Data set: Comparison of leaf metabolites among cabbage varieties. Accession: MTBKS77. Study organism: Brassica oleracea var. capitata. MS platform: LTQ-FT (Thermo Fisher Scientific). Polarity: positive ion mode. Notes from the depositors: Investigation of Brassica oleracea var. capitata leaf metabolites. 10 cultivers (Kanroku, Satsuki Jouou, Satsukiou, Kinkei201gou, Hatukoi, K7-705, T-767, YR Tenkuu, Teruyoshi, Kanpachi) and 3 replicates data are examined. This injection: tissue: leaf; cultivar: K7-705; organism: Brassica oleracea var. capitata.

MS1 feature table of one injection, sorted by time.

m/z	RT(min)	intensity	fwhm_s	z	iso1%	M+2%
235.180	29.26	3.7e5	13	-	-	-
235.180	29.40	3.8e5	9	-	-	-
235.180	29.54	3.7e5	10	-	-	-
609.280	29.97	6.8e5	1549	-	-	-
235.180	29.97	3.7e5	35	1	24	-
236.184	30.15	8.6e4	17	-	-	-
235.180	30.40	3.7e5	22	1	22	-
469.353	30.58	6.7e4	64	-	-	-
235.180	30.64	3.6e5	23	-	-	-
379.038	30.87	8.5e4	570	-	-	-
236.184	30.90	8.3e4	30	-	-	-
244.191	31.05	7.0e4	9	-	-	-
469.353	31.05	6.3e4	31	-	-	-
235.180	31.08	3.8e5	16	-	-	-
236.184	31.21	8.8e4	19	-	-	-
380.032	31.27	1.7e5	327	-	-	-
378.039	31.27	5.6e4	23	-	-	-
235.180	31.59	3.9e5	25	1	22	-
235.180	31.72	3.9e5	14	-	-	-
235.180	31.98	3.8e5	10	-	-	-
235.180	32.11	3.9e5	12	-	-	-
469.353	32.15	7.0e4	78	1	48	-
235.180	32.28	3.7e5	8	1	25	-
235.180	32.41	4.2e5	8	-	-	-
235.180	32.57	3.9e5	11	-	-	-
236.184	32.83	9.5e4	44	-	-	-
266.232	32.99	5.5e4	258	-	-	-
235.180	33.05	4.0e5	23	-	-	-
380.032	33.25	1.7e5	104	-	-	-
236.184	33.25	9.0e4	23	-	-	-
236.184	33.31	9.1e4	11	-	-	-
469.353	33.31	7.0e4	64	-	-	-
235.180	33.41	4.0e5	19	1	20	-
377.041	33.51	1.1e5	573	-	-	-
236.184	33.64	9.2e4	12	-	-	-
235.180	33.73	3.9e5	12	1	24	-
316.284	33.83	1.4e5	7	1	14	-
235.180	33.95	4.1e5	19	1	23	-
266.232	33.95	5.6e4	60	-	-	-
235.180	34.24	4.2e5	19	-	-	-
236.184	34.34	9.2e4	25	-	-	-
236.184	34.73	1.0e5	37	-	-	-
469.353	34.73	7.9e4	98	-	-	-
235.180	34.83	4.2e5	33	-	-	-
318.300	35.02	1.4e5	9	-	-	-
235.180	35.08	4.3e5	9	1	23	-
380.032	35.18	1.6e5	44	-	-	-
235.180	35.24	4.2e5	19	-	-	-
726.359	35.40	1.3e5	190	1	38	-
380.032	35.43	1.7e5	21	-	-	-
235.180	35.53	4.3e5	14	-	-	-
377.041	35.76	1.1e5	159	-	-	-
380.032	35.82	1.8e5	51	1	18	13
236.184	35.82	1.0e5	39	-	-	-
694.401	35.99	3.4e5	12	1	36	7
677.374	35.99	2.7e5	10	1	39	-
659.363	35.99	5.7e4	12	-	-	-
378.035	36.05	5.9e5	677	-	-	-
235.180	36.05	4.4e5	26	-	-	-
1119.724	36.05	2.0e5	569	-	-	-
469.353	36.09	7.7e4	59	-	-	-
235.180	36.22	4.4e5	10	-	-	-
469.353	36.28	8.2e4	39	-	-	-
702.506	36.28	5.9e4	143	-	-	-
379.038	36.31	8.0e4	28	-	-	-
1120.728	36.31	7.4e4	339	-	-	-
235.180	36.34	4.3e5	19	-	-	-
404.206	36.47	4.5e5	9	1	29	-
387.180	36.47	3.6e5	12	1	28	-
790.379	36.47	2.0e5	11	1	49	12
762.211	36.47	1.2e5	14	1	37	81
621.353	36.47	6.8e4	12	1	46	-
266.232	36.50	2.6e5	22	1	14	-
995.453	36.50	9.6e4	14	1	59	23
504.259	36.53	9.2e4	17	1	33	-
249.206	36.53	8.3e4	21	-	-	-
338.341	36.53	7.0e4	28	-	-	-
378.035	36.58	5.2e5	8	-	-	-
639.258	36.58	1.8e5	10	1	42	-
254.089	36.60	1.0e6	6	1	3	-
377.041	36.60	1.1e5	11	-	-	-
504.316	36.60	5.9e4	8	1	31	-
253.083	36.63	1.7e6	13	-	-	-
505.157	36.66	1.3e5	13	-	-	-
253.091	36.66	8.3e4	13	-	-	-
379.038	36.66	8.0e4	11	1	24	-
253.085	36.69	7.3e6	10	1	2	1
505.164	36.69	1.7e6	12	1	39	4
254.089	36.69	1.2e6	8	1	7	-
253.081	36.69	1.2e6	11	1	18	3
726.359	36.69	1.3e5	143	1	39	-
937.559	36.69	8.7e4	8	-	-	-
294.112	36.69	7.6e4	8	-	-	-
254.085	36.71	1.8e5	13	1	19	-
380.032	36.74	1.6e5	22	1	19	19
861.359	36.74	6.1e4	15	-	-	-
378.035	36.77	5.3e5	12	-	-	-
338.341	36.77	6.5e4	8	-	-	-
235.180	36.85	4.3e5	18	-	-	-
380.032	36.88	1.7e5	10	-	-	-
379.038	36.88	7.9e4	35	-	-	-
518.324	36.96	9.9e4	11	1	16	-
235.180	36.99	4.6e5	9	1	22	-
377.041	37.03	1.1e5	27	-	-	-
469.353	37.09	6.4e4	46	-	-	-
235.180	37.12	4.6e5	16	-	-	-
476.277	37.21	8.6e4	9	1	45	-
380.032	37.33	1.8e5	26	-	-	-
379.038	37.36	8.6e4	7	-	-	-
235.180	37.42	4.4e5	11	1	23	-
380.032	37.45	1.8e5	7	-	-	-
235.178	37.45	1.2e5	83	-	-	-
518.324	37.58	2.7e5	11	1	19	-
380.032	37.61	1.8e5	44	1	19	13
235.180	37.74	4.8e5	34	-	-	-
469.353	37.74	6.0e4	28	-	-	-
376.043	37.74	5.8e4	15	1	21	-
253.086	37.84	5.5e4	58	-	-	-
378.035	37.87	6.2e5	85	-	-	-
540.946	37.91	9.5e4	120	-	-	-
235.180	38.17	4.6e5	14	1	25	-
1118.723	38.17	2.4e5	900	-	-	-
377.041	38.21	1.2e5	79	-	-	-
235.180	38.37	4.9e5	8	-	-	-
235.180	38.47	4.8e5	28	-	-	-
380.032	38.51	2.0e5	34	-	-	-
377.041	38.51	1.1e5	32	-	-	-
236.184	38.64	1.1e5	36	-	-	-
379.038	38.77	9.3e4	74	-	-	-
380.032	38.88	1.9e5	22	-	-	-
379.038	38.91	8.9e4	10	1	27	-
469.353	38.98	6.4e4	116	-	-	-
235.180	39.01	4.9e5	14	1	22	-
377.041	39.08	1.2e5	14	-	-	-
376.043	39.18	6.6e4	10	-	-	-
520.340	39.28	5.9e4	12	1	33	-
339.345	39.31	1.0e5	84	-	-	-
235.180	39.34	5.0e5	16	-	-	-
378.035	39.41	6.5e5	74	-	-	-
376.043	39.41	6.4e4	16	1	22	-
478.292	39.51	7.7e4	12	1	36	-
378.035	39.58	6.2e5	24	-	-	-
380.032	39.68	1.9e5	22	-	-	-
339.345	39.68	1.0e5	16	-	-	-
338.341	39.92	4.1e5	141	1	28	-
377.041	39.92	1.3e5	83	-	-	-
378.035	39.95	6.5e5	60	-	-	-
520.340	39.95	1.6e5	12	1	26	-
235.180	40.08	5.1e5	64	1	24	-
726.507	40.08	6.7e4	86	-	-	-
338.339	40.11	6.9e4	122	-	-	-
380.032	40.22	1.9e5	12	1	20	-
236.184	40.22	9.1e4	12	-	-	-
850.544	40.22	7.0e4	172	1	45	-
339.345	40.32	1.1e5	12	-	-	-
339.345	40.44	1.1e5	44	-	-	-
432.238	40.47	2.0e6	14	1	24	2
794.236	40.47	9.2e4	16	1	32	-
415.211	40.50	2.1e6	12	1	17	3
846.444	40.50	1.3e6	10	1	56	18
531.274	40.50	4.9e5	10	1	33	4
790.243	40.50	4.2e5	16	1	43	86
1023.486	40.50	2.6e5	14	1	59	21
649.385	40.50	1.8e5	14	1	54	-
846.397	40.50	1.6e5	10	1	51	15
299.149	40.50	1.3e5	10	1	15	-
867.372	40.50	1.0e5	14	1	57	-
446.254	40.50	9.2e4	16	1	26	-
532.291	40.53	2.6e5	21	1	37	4
432.229	40.53	1.2e5	11	1	25	-
752.547	40.53	8.8e4	12	1	51	-
415.191	40.53	6.0e4	9	-	-	-
1017.519	40.53	5.9e4	14	2	123	-
338.342	40.74	3.6e5	64	-	-	-
540.947	40.77	8.2e4	425	-	-	-
599.409	40.84	5.5e4	14	-	-	-
833.518	40.88	1.4e5	500	-	-	-
540.612	40.88	1.1e5	53	-	-	-
380.032	40.91	2.1e5	32	-	-	-
235.179	40.91	1.2e5	24	-	-	-
378.035	40.94	6.4e5	16	-	-	-
235.180	41.05	4.8e5	12	1	5	-
284.331	41.05	9.2e4	8	-	-	-
834.522	41.18	7.4e4	407	-	-	-
454.291	41.18	6.4e4	6	-	-	-
235.180	41.25	5.0e5	8	-	-	-
378.035	41.29	6.8e5	18	1	14	30
454.293	41.29	2.0e5	12	1	29	-
376.042	41.29	7.2e4	108	-	-	-
378.035	41.48	6.6e5	12	1	13	30
236.184	41.59	1.2e5	66	-	-	-
726.360	41.65	6.4e4	218	1	38	-
378.035	41.69	6.6e5	16	-	-	-
496.340	41.86	2.6e5	12	1	23	-
236.184	41.86	1.2e5	10	-	-	-
378.035	41.89	6.6e5	28	-	-	-
380.032	42.12	2.0e5	46	-	-	-
236.184	42.19	1.2e5	22	-	-	-
377.041	42.36	1.4e5	173	1	6	-
378.035	42.39	6.9e5	24	-	-	-
